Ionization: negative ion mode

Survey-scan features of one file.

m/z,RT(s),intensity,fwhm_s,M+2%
178.885,722,6.1e0,5,-
429.801,723,4.1e0,10,-
158.893,724,1.5e1,11,-
134.891,724,1.4e1,5,-
144.920,724,1.1e1,8,-
342.859,724,6.1e0,9,-
187.887,725,6.1e0,10,-
118.926,727,1.0e1,15,-
309.173,728,4.1e0,14,-
337.212,729,7.1e0,5,-
171.878,729,4.1e0,9,-
101.967,733,4.1e0,4,-
190.886,735,7.1e0,12,-
156.896,736,1.8e1,34,-
271.230,736,7.1e0,7,-
142.890,738,1.6e1,13,-
137.004,739,9.1e0,14,-
144.888,740,2.2e1,5,-
161.891,740,1.9e1,30,-
140.897,740,8.4e0,8,-
311.166,741,7.1e0,9,-
201.895,742,9.1e0,6,-
112.985,744,1.7e1,47,-
259.819,744,6.1e0,8,-
144.892,746,1.5e1,10,-
148.905,746,9.1e0,9,-
114.939,746,7.1e0,7,-
156.892,748,1.3e1,11,-
344.851,748,7.1e0,11,-
143.898,749,1.2e1,10,-
134.892,750,1.0e1,27,-
101.969,751,6.1e0,13,-
270.861,752,9.8e0,7,-
186.890,753,4.0e0,11,-
487.288,754,6.1e0,6,-
176.856,756,1.1e1,12,-
102.932,756,9.3e0,8,-
240.866,759,6.1e0,11,-
198.898,759,6.1e0,10,-
146.929,760,1.3e1,5,-
167.881,761,7.1e0,9,-
101.932,761,5.1e0,8,-
270.867,761,5.1e0,8,-
164.894,763,2.1e1,29,-
199.852,764,6.1e0,11,-
186.894,765,4.1e0,11,-
158.896,766,1.5e1,5,-
136.891,767,1.0e1,12,-
199.847,768,8.1e0,6,-
311.168,772,1.8e1,6,-
146.895,772,1.8e1,15,-
144.887,772,1.5e1,11,-
127.929,772,5.1e0,20,-
168.987,772,4.1e0,9,-
161.895,773,1.4e1,10,-
136.896,773,6.1e0,8,-
167.881,774,8.1e0,6,-
146.931,774,6.8e0,6,-
158.892,775,1.6e1,11,-
154.947,775,6.1e0,12,-
143.901,776,1.2e1,17,-
117.928,777,1.9e1,59,-
142.884,778,1.7e1,8,-
134.894,778,1.4e1,22,-
169.880,779,1.2e1,8,-
487.290,779,3.0e0,7,-
344.858,780,1.0e1,8,-
344.864,782,1.1e1,10,-
178.844,783,1.2e1,10,-
188.883,783,8.1e0,10,-
114.934,783,6.1e0,13,-
501.128,783,3.0e0,5,-
174.863,784,1.3e1,12,-
101.933,784,6.1e0,8,-
199.853,785,1.0e1,10,-
102.947,787,1.6e1,5,-
146.898,787,1.5e1,13,-
144.925,787,1.1e1,10,-
264.801,787,6.1e0,9,-
125.930,788,5.1e0,12,-
104.929,788,5.1e0,11,-
137.010,789,1.6e1,31,-
145.901,790,6.1e0,9,-
182.901,790,3.0e0,7,-
161.892,791,1.8e1,31,-
311.170,792,2.3e1,18,-
136.891,792,9.1e0,9,-
159.893,793,2.0e1,15,-
164.889,793,1.7e1,6,-
158.894,793,1.5e1,17,-
142.885,793,1.1e1,6,-
174.862,794,2.0e1,9,-
178.840,794,1.0e1,19,-
113.937,794,6.1e0,6,-
160.892,797,2.1e1,10,-
154.947,797,7.1e0,16,-
246.856,797,6.3e0,8,-
169.876,798,1.1e1,36,-
114.937,798,7.1e0,19,-
518.971,799,1.1e1,8,-
